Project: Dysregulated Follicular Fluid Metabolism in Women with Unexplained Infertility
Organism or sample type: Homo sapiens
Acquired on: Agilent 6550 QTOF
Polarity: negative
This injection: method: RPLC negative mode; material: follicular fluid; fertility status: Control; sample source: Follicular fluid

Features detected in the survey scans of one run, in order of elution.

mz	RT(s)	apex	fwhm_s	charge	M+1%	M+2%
230.9874	856	4.2e3	118	-	-	-
244.9791	856	4.1e3	160	-	-	-
841.5185	861	5.5e3	259	-	-	-
816.5164	866	2.4e4	263	1	48	85
826.5436	866	1.1e4	279	-	-	-
823.5506	870	4.4e3	246	1	52	-
290.9874	875	4.3e3	64	-	-	-
792.5173	882	4.2e4	263	1	45	-
840.5155	882	1.1e4	259	-	-	-
854.5553	882	7.1e3	190	1	60	-
842.5211	887	7.6e3	263	1	49	-
852.4783	887	5.6e3	235	1	48	-
829.5611	893	4.4e3	283	-	-	-
388.9907	893	4.1e3	244	-	-	-
844.5445	898	1.4e4	251	-	-	-
795.5229	898	1.1e4	270	1	63	25
850.4774	898	6.9e3	249	-	-	-
819.5286	904	8.9e3	267	-	-	-
304.9860	904	5.6e3	230	-	-	-
512.9940	904	4.2e3	308	-	-	-
831.5778	907	5.6e3	259	-	-	-
845.5506	912	9.1e3	258	-	-	-
820.5436	916	2.4e4	254	-	-	-
846.5531	916	9.5e3	262	-	-	-
878.4992	916	4.6e3	236	-	-	-
794.5231	922	2.6e4	267	-	-	-
448.9911	922	4.4e3	292	-	-	-
822.5496	926	1.1e4	267	-	-	-
282.9813	926	5.2e3	254	-	-	-
821.5493	931	1.2e4	252	-	-	-
848.6080	955	4.5e3	40	-	-	-
166.8296	958	1.1e4	237	-	-	-
290.9827	959	4.4e3	126	-	-	-
326.9887	962	4.2e3	257	-	-	-
854.5397	965	4.1e3	37	-	-	-
128.8874	973	5.4e3	209	-	-	-
148.8586	985	8.1e3	64	-	-	-
130.8846	985	6.1e3	238	-	-	-
144.8649	988	2.4e4	54	-	-	-
146.8618	988	2.3e4	73	-	-	-
